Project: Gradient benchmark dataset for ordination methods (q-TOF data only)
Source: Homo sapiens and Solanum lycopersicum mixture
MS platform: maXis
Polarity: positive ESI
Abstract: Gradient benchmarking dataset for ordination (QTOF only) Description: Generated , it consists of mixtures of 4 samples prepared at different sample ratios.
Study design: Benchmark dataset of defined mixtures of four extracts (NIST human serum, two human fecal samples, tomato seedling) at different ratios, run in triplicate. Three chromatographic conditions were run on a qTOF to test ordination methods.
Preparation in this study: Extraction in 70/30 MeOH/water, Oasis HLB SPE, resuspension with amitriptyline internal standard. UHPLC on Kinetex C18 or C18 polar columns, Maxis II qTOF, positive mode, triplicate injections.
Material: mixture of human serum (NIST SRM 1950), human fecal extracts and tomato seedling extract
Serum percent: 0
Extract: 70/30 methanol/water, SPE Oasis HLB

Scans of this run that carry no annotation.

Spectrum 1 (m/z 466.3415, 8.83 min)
294.3154 | 9999; 295.3173 | 2986; 312.3289 | 2242; 155.0111 | 873; 392.2964 | 641; 448.3199 | 549; 165.0886 | 459

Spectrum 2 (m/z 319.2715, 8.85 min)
113.0587 | 9999; 95.0486 | 3027; 91.0529 | 1589; 165.0919 | 1514; 105.0669 | 1322; 93.0662 | 1236; 147.1158 | 911; 137.0964 | 741; 187.1461 | 741; 139.0720 | 710; 129.0655 | 705; 115.0544 | 612; 131.0794 | 612; 145.0983 | 562; 120.0839 | 455; 92.0589 | 446; 135.1175 | 406

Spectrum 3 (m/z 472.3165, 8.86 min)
196.0604 | 9999; 178.0492 | 4162; 372.2511 | 1301; 160.0396 | 1159; 197.0623 | 1124; 134.0597 | 1014; 238.0717 | 430

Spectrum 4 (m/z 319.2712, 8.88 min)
113.0583 | 9999; 95.0477 | 4641; 165.0904 | 1036; 91.0536 | 1003; 114.0617 | 896; 105.0686 | 881; 145.1002 | 867; 131.0844 | 692; 139.0746 | 637; 95.0839 | 635; 119.0850 | 586; 109.1005 | 548; 93.0696 | 538; 133.1000 | 537; 117.0688 | 533; 135.1162 | 451; 129.0683 | 449; 121.0993 | 414

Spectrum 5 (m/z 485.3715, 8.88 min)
321.2762 | 9999; 322.2822 | 1938; 187.0715 | 750; 483.3461 | 710

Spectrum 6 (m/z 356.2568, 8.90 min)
98.9744 | 9999; 333.2114 | 3210; 116.9837 | 3152; 188.1125 | 1633; 134.9950 | 1326; 315.1943 | 1233; 95.0815 | 1150; 121.0982 | 953; 107.0850 | 904; 133.0990 | 828; 98.9531 | 822; 147.1165 | 718; 79.0518 | 668; 338.3065 | 668; 153.0052 | 652; 334.2123 | 646; 113.0587 | 635; 277.2551 | 603; 149.1302 | 581; 146.1007 | 559; 158.1045 | 559; 191.1750 | 559

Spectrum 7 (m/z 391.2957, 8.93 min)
137.0581 | 9999; 177.0903 | 6572; 165.0908 | 6420; 191.1065 | 2968; 163.0744 | 1858; 138.0636 | 1368; 166.0953 | 680; 149.0957 | 657; 109.0647 | 516; 137.0929 | 464; 205.1237 | 446; 161.0954 | 437; 178.0976 | 407

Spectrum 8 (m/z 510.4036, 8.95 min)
184.0731 | 9999; 104.1057 | 8056; 124.9994 | 2049; 86.0970 | 860; 155.0087 | 814; 185.0753 | 669; 98.9836 | 575; 105.1114 | 478; 181.0235 | 415

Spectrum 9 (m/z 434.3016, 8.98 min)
136.0383 | 9999; 154.0490 | 5019; 141.1252 | 1806; 416.2785 | 1283; 107.0838 | 884; 109.1002 | 865; 253.2518 | 865; 276.1595 | 842; 137.0418 | 799; 108.0448 | 770; 123.1145 | 738; 199.1119 | 685; 95.0862 | 673; 147.1170 | 575; 155.0525 | 570; 119.0854 | 506; 398.2697 | 491; 263.2424 | 448; 133.0995 | 431; 245.2242 | 411; 135.1147 | 406

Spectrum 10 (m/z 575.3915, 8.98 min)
517.3789 | 9999; 228.0247 | 3109; 518.3786 | 2904; 446.2442 | 2661; 430.0926 | 2308; 490.2073 | 2178; 149.1338 | 2122; 181.0729 | 2086; 219.2076 | 2067; 270.0411 | 2067; 572.0262 | 1935; 573.3839 | 1918; 375.2169 | 1862; 481.2766 | 1787; 201.0418 | 1732; 353.2345 | 1732; 251.2013 | 1694; 490.2589 | 1676; 447.2604 | 1657; 325.2069 | 1638; 494.1853 | 1638; 491.2609 | 1619

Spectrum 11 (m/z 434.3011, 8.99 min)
136.0383 | 9999; 154.0488 | 4360; 141.1269 | 1759; 123.1150 | 1261; 137.0418 | 951; 416.2758 | 916; 108.0431 | 761; 95.0836 | 693; 253.2514 | 641; 109.0997 | 592; 276.1630 | 530; 107.0839 | 514; 147.1166 | 480; 245.2270 | 457; 398.2647 | 435; 161.1307 | 410

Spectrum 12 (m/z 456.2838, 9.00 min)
438.2593 | 9999; 439.2620 | 2438; 440.2728 | 651; 165.0876 | 506; 137.0554 | 478; 179.1059 | 413

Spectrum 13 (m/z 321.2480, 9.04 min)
145.0997 | 9999; 113.0587 | 9563; 131.0848 | 7937; 105.0686 | 7023; 121.0987 | 6873; 133.1024 | 5947; 91.0533 | 5331; 107.0844 | 4817; 119.0838 | 4369; 143.0843 | 4226; 175.1475 | 4016; 173.1311 | 3756; 147.1141 | 3583; 95.0470 | 3556; 159.1178 | 3174; 93.0692 | 3141; 245.2270 | 3114; 185.1329 | 2912; 117.0675 | 2685; 171.1159 | 2588; 129.0690 | 2497; 95.0850 | 2483

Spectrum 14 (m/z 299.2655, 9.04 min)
109.1001 | 9999; 95.0848 | 7109; 123.1156 | 6806; 141.1260 | 5800; 107.0859 | 5546; 133.1008 | 3569; 147.1158 | 3452; 91.0533 | 2734; 119.0847 | 2502; 245.2264 | 2436; 105.0687 | 2397; 81.0685 | 2220; 253.2529 | 2187; 79.0528 | 1915; 97.0981 | 1681; 235.2426 | 1660; 135.1163 | 1658; 121.0966 | 1634; 169.1583 | 1362; 161.1306 | 1359; 175.1496 | 1338; 183.1730 | 1246

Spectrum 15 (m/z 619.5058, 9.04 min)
321.2394 | 9999; 322.2426 | 1999

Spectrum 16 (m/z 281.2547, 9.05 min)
95.0840 | 9999; 109.0992 | 8285; 107.0846 | 6503; 91.0538 | 6161; 105.0680 | 6147; 93.0684 | 4936; 147.1152 | 4187; 123.1158 | 4062; 133.1004 | 3523; 135.1145 | 3259; 119.0824 | 2885; 81.0685 | 2866; 79.0511 | 2478; 121.0989 | 2409; 97.0971 | 2027; 97.0650 | 2002; 161.1316 | 1883; 151.1468 | 1589; 137.1343 | 1483; 96.0867 | 1170; 83.0860 | 1026; 207.1743 | 1026

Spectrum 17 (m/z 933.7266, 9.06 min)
635.4538 | 9999; 636.4572 | 3750; 355.2149 | 2863; 373.2256 | 1542; 637.4611 | 762; 356.2182 | 489; 337.2038 | 458

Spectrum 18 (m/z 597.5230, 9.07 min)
299.2573 | 9999; 141.1261 | 3051; 253.2522 | 2566; 281.2468 | 2313; 300.2604 | 1935; 263.2365 | 1747; 245.2258 | 1656; 123.1154 | 603; 254.2548 | 545; 235.2417 | 510; 111.1156 | 484; 109.1004 | 459; 97.1001 | 452; 282.2499 | 430; 264.2408 | 414

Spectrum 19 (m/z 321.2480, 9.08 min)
95.0839 | 9999; 121.1011 | 6205; 107.0841 | 5966; 109.0989 | 5634; 93.0676 | 5283; 135.1171 | 4990; 133.0997 | 4829; 105.0695 | 4157; 119.0822 | 4055; 91.0518 | 3576; 81.0697 | 2617; 147.1152 | 2519; 113.0595 | 2330; 161.1308 | 2311; 123.1139 | 1874; 149.1323 | 1654; 287.2730 | 1587; 79.0540 | 1482; 305.2805 | 1457; 191.1769 | 1431; 163.1446 | 1084; 131.0855 | 1053

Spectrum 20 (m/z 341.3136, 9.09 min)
95.0846 | 9999; 121.1000 | 9203; 107.0844 | 8168; 135.1150 | 6938; 109.0997 | 6576; 93.0688 | 6337; 133.1000 | 5605; 105.0693 | 5541; 91.0528 | 4938; 119.0839 | 4502; 147.1162 | 3881; 161.1310 | 3244; 149.1320 | 2287; 175.1469 | 1999; 81.0693 | 1954; 191.1783 | 1316; 337.2036 | 1295; 96.0878 | 1210; 123.1157 | 1122; 189.1635 | 987; 79.0530 | 932; 108.0888 | 884

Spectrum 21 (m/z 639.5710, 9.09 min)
299.2572 | 9999; 141.1261 | 3379; 253.2520 | 3215; 281.2472 | 2627; 263.2361 | 2339; 245.2254 | 1975; 300.2597 | 1866; 323.2937 | 1661; 109.0997 | 1294; 135.1155 | 1278; 121.1002 | 1255; 287.2721 | 1120; 123.1154 | 1119; 161.1305 | 863; 147.1160 | 834; 95.0835 | 826; 133.0994 | 823; 305.2824 | 814; 107.0843 | 803; 235.2417 | 748; 175.1473 | 708; 111.1155 | 697

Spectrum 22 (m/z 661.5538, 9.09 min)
321.2390 | 9999; 322.2428 | 1795; 363.2859 | 1544

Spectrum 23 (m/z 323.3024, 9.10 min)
95.0847 | 9999; 109.1000 | 8232; 121.0997 | 7074; 93.0680 | 6655; 135.1153 | 6367; 105.0684 | 6215; 107.0844 | 6113; 91.0531 | 5712; 119.0854 | 3857; 147.1169 | 3833; 133.0999 | 3418; 161.1300 | 2042; 149.1319 | 1963; 123.1140 | 1803; 113.0582 | 1736; 81.0688 | 1588; 97.1006 | 1387; 137.1313 | 1266; 79.0541 | 1260; 305.2843 | 1212; 97.0637 | 1185; 191.1794 | 1046

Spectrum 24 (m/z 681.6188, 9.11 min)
323.2931 | 9999; 287.2723 | 6044; 135.1155 | 4641; 121.0998 | 4567; 305.2828 | 4057; 109.0997 | 3095; 95.0840 | 2856; 149.1311 | 2568; 175.1470 | 2313; 324.2961 | 2173; 161.1312 | 2149; 205.1942 | 2106; 191.1785 | 1976; 147.1155 | 1952; 133.1000 | 1931; 107.0843 | 1871; 123.1153 | 1761; 189.1629 | 1514; 288.2759 | 1312; 137.1315 | 1192; 177.1623 | 1152; 163.1476 | 1080

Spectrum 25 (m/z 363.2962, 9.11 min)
322.2122 | 9999; 321.2082 | 8846; 190.1295 | 7001; 169.1204 | 5999; 181.1209 | 5789; 98.9725 | 5538; 134.9957 | 5520; 339.2128 | 4828; 109.0974 | 4039; 152.1032 | 2846; 175.1240 | 2826; 172.1250 | 2769; 340.2219 | 2692; 162.1149 | 2634; 229.1107 | 2557; 159.1190 | 2500; 180.1313 | 2481; 81.0681 | 2365; 177.1660 | 2250; 96.9927 | 2096; 199.1348 | 2019; 323.2130 | 1923

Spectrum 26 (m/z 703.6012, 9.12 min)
363.2856 | 9999; 364.2887 | 2243; 360.2780 | 1094; 360.7792 | 627

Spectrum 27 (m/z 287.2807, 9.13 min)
105.0685 | 9999; 133.1001 | 8647; 119.0844 | 8593; 121.0989 | 7568; 93.0682 | 7397; 95.0838 | 7348; 161.1318 | 6855; 147.1154 | 6474; 107.0833 | 5761; 149.1320 | 5566; 135.1153 | 4982; 91.0529 | 3523; 175.1484 | 3332; 109.1000 | 3017; 205.1919 | 2741; 191.1791 | 2649; 148.1184 | 1676; 108.0876 | 1493; 106.0712 | 1466; 163.1451 | 1322; 177.1626 | 1276; 189.1630 | 1229

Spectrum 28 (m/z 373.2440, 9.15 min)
113.0576 | 9999; 95.0494 | 3789; 291.2281 | 3017; 183.1166 | 1915; 135.0793 | 1571; 149.1077 | 1433; 179.0156 | 1185; 210.1156 | 1157; 315.2284 | 1157; 183.9537 | 1116; 149.9417 | 1102; 156.9941 | 1088; 269.9334 | 1088; 147.1164 | 1075; 187.0400 | 1061; 197.1316 | 1061

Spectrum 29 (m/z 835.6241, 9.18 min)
485.3584 | 9999; 373.2348 | 4834; 484.3515 | 3669; 486.3621 | 3369; 374.2358 | 1209; 487.3626 | 622; 321.2718 | 513

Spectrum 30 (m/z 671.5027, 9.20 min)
373.2335 | 9999; 374.2357 | 1960; 321.2372 | 1194

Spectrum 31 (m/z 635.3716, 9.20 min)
355.2134 | 9999; 321.2379 | 7387; 373.2245 | 3464; 337.2705 | 2556; 575.3333 | 2304; 423.2865 | 2268; 337.2038 | 1841; 356.2172 | 1460; 322.2392 | 1449; 231.0862 | 1399; 297.0755 | 985; 338.2041 | 905; 353.1664 | 544; 633.3971 | 491; 165.0399 | 448; 273.0759 | 444; 313.1034 | 434; 396.2548 | 431; 213.0775 | 417; 107.0832 | 404

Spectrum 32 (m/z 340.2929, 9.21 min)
298.2724 | 9999; 280.2625 | 7812; 142.1589 | 3447; 109.1000 | 2888; 154.1236 | 2218; 299.2693 | 1726; 95.0810 | 1632; 107.0843 | 1575; 133.1018 | 1407; 119.0824 | 1365; 281.2599 | 1355; 105.0700 | 1041; 121.0979 | 1004; 182.1882 | 853; 93.0699 | 842; 137.0957 | 837; 172.1297 | 816; 245.2269 | 806; 135.1160 | 800; 121.0780 | 795; 91.0521 | 669; 137.1325 | 622

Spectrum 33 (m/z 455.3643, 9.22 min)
201.1647 | 9999; 235.1696 | 7528; 175.1514 | 7061; 153.1267 | 6723; 187.1509 | 6614; 301.2129 | 6168; 189.1634 | 6079; 177.1614 | 5877; 147.1175 | 5145; 119.0800 | 4898; 217.1606 | 4654; 159.1139 | 4587; 175.1122 | 4543; 273.2198 | 4120; 427.3531 | 3940; 135.1136 | 3829; 189.1252 | 3608; 95.0836 | 3497; 121.0989 | 3406; 160.0393 | 3138; 257.1839 | 3138; 190.1661 | 3006

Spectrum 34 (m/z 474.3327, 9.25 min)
196.0594 | 9999; 178.0488 | 4929; 160.0376 | 1261; 197.0623 | 1016; 134.0591 | 813; 179.0517 | 592; 153.0410 | 510

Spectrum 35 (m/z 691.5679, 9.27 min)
377.2656 | 9999; 378.2700 | 2040; 337.2693 | 1251

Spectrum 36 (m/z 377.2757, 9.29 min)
317.2465 | 9999; 98.9736 | 7762; 315.2027 | 7084; 360.3170 | 5574; 192.9928 | 5417; 174.9869 | 5053; 229.0451 | 5000; 85.0828 | 4636; 334.2154 | 4532; 331.2190 | 4323; 309.1739 | 4272; 143.9507 | 4011

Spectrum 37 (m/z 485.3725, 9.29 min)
321.2752 | 9999; 322.2781 | 1679; 316.2986 | 623; 187.0743 | 527

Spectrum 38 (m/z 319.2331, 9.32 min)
165.0903 | 9999; 137.0967 | 1827; 166.0973 | 1321; 119.0862 | 1009; 157.0956 | 520; 109.1029 | 508; 91.0535 | 502; 255.8575 | 484; 187.1008 | 472; 81.0682 | 466; 111.0844 | 466; 175.0660 | 466

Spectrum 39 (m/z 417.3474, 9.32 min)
137.0579 | 9999; 177.0882 | 1918; 191.1055 | 1534; 165.0902 | 1373; 355.2139 | 803; 205.1202 | 792; 161.1314 | 439; 151.0748 | 428; 138.0605 | 409

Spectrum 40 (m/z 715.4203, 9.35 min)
491.2592 | 9999; 465.2075 | 6724; 492.2588 | 3468; 247.1286 | 2376; 377.2705 | 1724; 333.2387 | 1480; 466.2054 | 1298; 493.2618 | 987; 119.0879 | 847; 378.2603 | 798; 341.2277 | 774; 121.0963 | 761; 95.0774 | 756; 334.2432 | 737; 79.0503 | 731; 363.2824 | 725; 437.1913 | 725; 375.2498 | 707; 553.3529 | 664; 307.2292 | 640; 147.1174 | 634; 301.0859 | 609

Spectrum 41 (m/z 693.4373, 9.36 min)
307.2250 | 9999; 513.3558 | 5209; 281.1733 | 4306; 514.3580 | 2641; 691.3950 | 2097; 308.2315 | 1903; 147.1137 | 1711; 121.0980 | 1455; 215.1778 | 1394; 135.1133 | 1227; 189.1266 | 1209; 171.1170 | 1144; 207.1357 | 1119; 233.1892 | 1072; 282.1814 | 1061; 161.1312 | 856; 149.1305 | 820; 119.0825 | 816; 107.0820 | 790; 385.1770 | 769; 413.1736 | 729; 519.2797 | 654

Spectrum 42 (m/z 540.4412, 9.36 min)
340.3195 | 9999; 283.2590 | 3493; 341.3216 | 1466; 123.1159 | 1274; 102.0887 | 867; 284.2602 | 507; 342.3292 | 435

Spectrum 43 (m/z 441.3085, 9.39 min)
165.0895 | 9999; 98.9745 | 5661; 149.0937 | 5319; 335.1890 | 5078; 153.0061 | 3759; 149.1316 | 3420; 155.0079 | 3240; 116.9847 | 2980; 317.2036 | 2660; 147.1178 | 2259; 311.1949 | 2180; 119.0849 | 2160; 175.1419 | 2139; 336.1991 | 2139; 161.1285 | 2100; 166.0958 | 2080; 313.2750 | 2059; 135.1131 | 1979; 203.1384 | 1960; 187.1505 | 1880; 189.1626 | 1860; 136.0762 | 1839

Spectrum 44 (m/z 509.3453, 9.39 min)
245.0477 | 9999; 165.0912 | 6659; 205.1196 | 4458; 285.0787 | 3620; 206.1221 | 1283; 187.1115 | 854; 151.0746 | 829; 246.0512 | 771; 335.1863 | 683; 104.1096 | 617; 245.0098 | 594; 184.0730 | 586; 286.0839 | 569; 166.0957 | 566; 173.0928 | 554; 204.1124 | 412; 285.0345 | 406

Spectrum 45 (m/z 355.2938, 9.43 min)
95.0838 | 9999; 121.0988 | 8769; 107.0834 | 8617; 109.0999 | 7309; 135.1152 | 6928; 105.0686 | 6767; 93.0683 | 4985; 119.0842 | 4328; 133.0999 | 4328; 91.0526 | 4094; 147.1161 | 3903; 161.1328 | 2993; 175.1478 | 2075; 259.2408 | 1837; 277.2515 | 1741; 123.1142 | 1722; 149.1315 | 1712; 163.1480 | 1694; 81.0676 | 1626; 136.1216 | 1204; 122.1017 | 1173; 94.0745 | 1086

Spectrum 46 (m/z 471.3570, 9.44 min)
321.2737 | 9999; 196.0607 | 4534; 322.2757 | 2594; 173.0546 | 1797; 469.3323 | 1648; 213.0857 | 1492; 100.0726 | 1168; 160.0377 | 973; 469.2990 | 843; 390.0970 | 830; 176.0323 | 791; 147.1146 | 662; 165.0944 | 642; 468.3600 | 623; 120.0819 | 590; 453.1823 | 493

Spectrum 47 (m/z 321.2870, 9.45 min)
95.0841 | 9999; 109.0994 | 6303; 105.0682 | 5380; 91.0523 | 5087; 93.0680 | 5058; 107.0843 | 4851; 121.0993 | 3393; 133.0988 | 3047; 119.0842 | 3003; 145.0993 | 2849; 81.0682 | 2824; 113.0585 | 2754; 131.0846 | 2394; 117.0689 | 2228; 95.0464 | 1882; 135.1148 | 1776; 79.0531 | 1748; 123.1144 | 1310; 161.1305 | 1247; 147.1154 | 1164; 159.1151 | 1078; 109.0632 | 1050

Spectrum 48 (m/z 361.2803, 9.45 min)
98.9728 | 9999; 102.9667 | 3167; 134.9952 | 2424; 198.1237 | 2030; 278.2379 | 1833; 116.9836 | 1515; 322.2723 | 1500; 153.0109 | 1455; 95.0869 | 1439; 109.0909 | 1424; 115.0065 | 1379; 199.0091 | 1364; 180.0440 | 1348; 128.9627 | 1242; 145.0154 | 1242; 111.1153 | 1227; 359.3713 | 1227; 257.1295 | 1197; 162.9660 | 1166

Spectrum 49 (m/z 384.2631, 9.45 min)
135.0420 | 9999; 131.0461 | 1549; 136.0452 | 1308; 187.0731 | 824; 161.0572 | 731; 149.0586 | 635; 105.0329 | 447; 129.0716 | 424; 147.1166 | 415

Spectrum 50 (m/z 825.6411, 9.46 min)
471.3413 | 9999; 376.3162 | 3886; 472.3451 | 2252; 377.3228 | 843; 485.3220 | 659; 377.2607 | 632; 473.3481 | 592; 486.3209 | 581

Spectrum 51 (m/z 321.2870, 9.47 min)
95.0842 | 9999; 105.0689 | 4875; 93.0688 | 4746; 91.0525 | 4585; 107.0840 | 4580; 109.0995 | 4433; 119.0838 | 3073; 133.0998 | 3051; 131.0839 | 2998; 121.0996 | 2861; 113.0582 | 2553; 135.1162 | 2121; 81.0676 | 1982; 117.0682 | 1582; 145.0995 | 1501; 95.0482 | 1337; 147.1147 | 1237; 79.0523 | 1154; 123.1144 | 968; 159.1165 | 936; 87.0419 | 876; 97.0630 | 816

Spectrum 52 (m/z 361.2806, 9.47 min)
98.9736 | 9999; 116.9854 | 2663; 134.9946 | 2548; 109.0996 | 1813; 189.1203 | 1761; 121.0990 | 1658; 198.1260 | 1616; 168.1180 | 1595; 83.0837 | 1502; 335.2245 | 1367; 102.9650 | 1202; 95.0863 | 1181; 131.0862 | 1119; 105.9718 | 1047; 359.2153 | 1047; 255.1280 | 1036; 124.1191 | 1015; 163.1057 | 943; 144.0585 | 871; 110.1058 | 850; 255.0597 | 829; 168.2014 | 819

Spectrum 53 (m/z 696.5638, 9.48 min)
358.2617 | 9999; 361.2693 | 9652; 358.7633 | 4453; 198.1264 | 2844; 189.1207 | 1373; 359.2646 | 1191; 362.2728 | 943; 377.2352 | 760

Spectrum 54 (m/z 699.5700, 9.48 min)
361.2689 | 9999; 358.2615 | 3357; 362.2726 | 2228; 358.7632 | 1975; 198.1264 | 1244; 359.2643 | 659; 189.1205 | 603

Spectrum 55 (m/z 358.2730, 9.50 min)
98.9728 | 9999; 189.1220 | 3989; 116.9842 | 3867; 134.9949 | 3425; 198.1259 | 2863; 335.2216 | 2337; 153.0054 | 2081; 95.0838 | 2004; 109.0979 | 1777; 321.2755 | 1368; 107.0835 | 1117; 121.1016 | 1003; 93.0684 | 976; 177.1213 | 930; 149.1340 | 918; 119.0875 | 845; 163.1467 | 722; 175.0393 | 722; 133.0960 | 719; 135.1133 | 698; 105.0670 | 679; 189.1629 | 643

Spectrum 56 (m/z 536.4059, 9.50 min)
189.1198 | 9999; 198.1266 | 9574; 377.2356 | 7182; 358.2630 | 5454; 393.2075 | 5351; 98.9736 | 3881; 321.2779 | 3759; 241.0380 | 3447; 395.2052 | 3025; 255.0557 | 2756; 263.2355 | 2376; 191.0204 | 2251; 149.0091 | 2124; 149.1321 | 2068; 396.2077 | 2053; 187.0218 | 2047; 116.9844 | 1976; 366.2593 | 1926; 335.2198 | 1844; 197.1176 | 1814; 358.7598 | 1789; 394.2073 | 1708

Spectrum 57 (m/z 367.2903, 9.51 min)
167.0196 | 9999; 98.9735 | 8383; 149.0100 | 7254; 198.1230 | 6668; 131.0000 | 5624; 191.0208 | 4323; 337.2061 | 4225; 157.0142 | 3703; 173.0109 | 3312; 189.1200 | 3129; 109.0978 | 2922; 105.0681 | 2812; 185.0283 | 2802; 241.0369 | 2802; 181.0492 | 2683; 163.0052 | 2638; 121.1005 | 2466; 134.9953 | 2443; 119.0848 | 2117; 195.0638 | 2085; 321.2777 | 2064; 171.0213 | 2042

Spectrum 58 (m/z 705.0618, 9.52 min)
358.2610 | 9999; 367.2800 | 5883; 358.7628 | 4480; 198.1263 | 3696; 361.2688 | 2494; 189.1194 | 2419; 377.2333 | 2060; 321.2765 | 1659; 362.2739 | 1651; 393.2045 | 1584; 363.2799 | 1409; 395.2079 | 1409; 368.2834 | 1055; 359.2634 | 990; 366.2586 | 781; 397.2019 | 646; 396.2112 | 617; 365.2481 | 542; 303.2676 | 527; 368.2505 | 485; 364.2863 | 442; 378.2393 | 433

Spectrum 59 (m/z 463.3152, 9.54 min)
165.0882 | 9999; 179.0677 | 3435; 403.2768 | 2644; 205.1219 | 1671; 166.0946 | 1490; 404.2836 | 1072; 225.0447 | 757; 128.0620 | 745; 137.0909 | 676; 128.1049 | 646; 173.1280 | 641; 151.0719 | 629; 219.1367 | 623; 445.3679 | 600; 343.2617 | 594; 442.3451 | 588; 377.2415 | 576; 177.0886 | 565; 405.2954 | 559; 221.1170 | 518; 121.1018 | 501; 149.0989 | 501

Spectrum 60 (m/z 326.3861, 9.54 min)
186.2205 | 9999; 187.2244 | 2377; 184.2115 | 2206; 111.0798 | 782; 91.0486 | 684; 80.0622 | 659; 120.0886 | 643; 203.0215 | 635

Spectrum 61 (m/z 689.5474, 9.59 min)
377.2666 | 9999; 335.2518 | 5629; 378.2669 | 2407; 336.2555 | 1016; 253.1389 | 423; 375.2551 | 400

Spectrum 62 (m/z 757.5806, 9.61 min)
403.2809 | 9999; 377.2647 | 8710; 357.2773 | 4023; 404.2835 | 2534; 358.2803 | 1953; 245.0468 | 1681; 184.0715 | 1534; 378.2650 | 1258; 353.2712 | 774; 400.2551 | 717; 215.1788 | 662; 201.1596 | 654; 165.0897 | 642; 383.1423 | 582; 401.2591 | 568; 479.2780 | 528; 275.1994 | 493; 461.2535 | 459; 401.1602 | 421; 221.1558 | 416

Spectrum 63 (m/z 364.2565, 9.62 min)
136.0372 | 9999; 108.0415 | 1307; 346.2354 | 1167; 135.1138 | 868; 110.0577 | 780; 133.1017 | 735; 154.0465 | 594; 285.2583 | 558; 189.1613 | 522; 123.1169 | 460; 320.2544 | 429; 147.1181 | 408
